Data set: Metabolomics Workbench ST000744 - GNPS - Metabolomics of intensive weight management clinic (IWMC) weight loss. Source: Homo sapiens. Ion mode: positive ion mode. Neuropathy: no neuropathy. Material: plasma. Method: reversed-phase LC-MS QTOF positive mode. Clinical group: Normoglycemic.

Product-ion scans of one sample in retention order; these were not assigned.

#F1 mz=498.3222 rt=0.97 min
- 498.321  1.00
- 102.129  0.38
- 481.352  0.18
- 463.356  0.13
- 481.381  0.12
- 438.186  0.10
- 277.219  0.08
- 481.165  0.07
- 283.184  0.06
- 372.973  0.06
- 417.350  0.05
- 100.112  0.05
- 283.168  0.05
- 481.182  0.04
- 171.111  0.04
- 59.067  0.04
- 438.205  0.04
- 409.290  0.04
- 239.168  0.04
- 347.253  0.04
- 295.227  0.04
- 481.304  0.04

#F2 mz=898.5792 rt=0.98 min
- 898.587  1.00
- 890.075  0.03
- 133.085  0.02
- 895.708  0.01
- 881.611  0.01
- 454.161  0.01
- 175.096  0.01
- 881.571  0.01
- 177.115  0.01
- 895.746  0.01
- 502.299  0.01
- 801.436  0.01
- 415.213  0.01

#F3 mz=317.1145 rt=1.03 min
- 317.114  1.00
- 282.250  0.28
- 300.262  0.17
- 264.237  0.04
- 256.967  0.04
- 281.252  0.02
- 299.252  0.01

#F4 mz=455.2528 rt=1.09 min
- 455.254  1.00
- 59.062  0.37
- 397.204  0.02
- 437.353  0.02
- 419.364  0.02
- 401.357  0.02

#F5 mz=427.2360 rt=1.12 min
- 427.240  1.00
- 59.063  0.20
- 119.085  0.04
- 409.305  0.03
- 410.302  0.02
- 88.114  0.02
- 293.150  0.02
- 144.926  0.02
- 366.993  0.01
- 249.187  0.01
- 133.056  0.01
- 368.385  0.01

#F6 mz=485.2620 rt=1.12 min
- 468.371  1.00
- 485.265  0.97
- 450.365  0.62
- 432.351  0.58
- 404.366  0.47
- 414.342  0.42
- 71.062  0.31
- 422.372  0.26
- 431.361  0.15
- 88.113  0.14
- 327.205  0.10
- 263.236  0.10
- 432.386  0.10
- 390.339  0.09
- 408.352  0.09
- 59.064  0.09
- 388.322  0.08
- 89.115  0.08
- 328.202  0.07
- 316.279  0.06
- 396.327  0.06
- 449.361  0.06

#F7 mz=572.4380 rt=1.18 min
- 572.436  1.00
- 184.073  0.41
- 555.427  0.28
- 537.413  0.28
- 519.399  0.11
- 295.228  0.11
- 239.163  0.09
- 179.143  0.05
- 415.261  0.05
- 519.421  0.04
- 435.379  0.04
- 514.382  0.04
- 133.086  0.03
- 501.431  0.03
- 59.065  0.02
- 89.063  0.02
- 331.248  0.02
- 161.134  0.02
- 277.210  0.02
- 263.244  0.02
- 257.176  0.02

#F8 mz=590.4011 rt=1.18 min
- 531.249  1.00
- 590.398  0.37
- 104.106  0.06
- 407.258  0.05
- 146.982  0.04

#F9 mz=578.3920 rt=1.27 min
- 520.340  1.00
- 578.392  0.19
- 184.072  0.12
- 502.330  0.05

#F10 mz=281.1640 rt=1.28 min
- 151.028  1.00
- 150.027  0.86
- 149.023  0.56
- 281.167  0.28
- 207.091  0.19
- 206.090  0.10
- 121.030  0.05

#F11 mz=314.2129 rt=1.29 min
- 119.085  1.00
- 314.214  0.24
- 279.174  0.21
- 249.161  0.10
- 261.162  0.08
- 297.242  0.08
- 279.232  0.06
- 91.055  0.04

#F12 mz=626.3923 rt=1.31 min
- 568.339  1.00
- 626.396  0.15
- 184.075  0.07
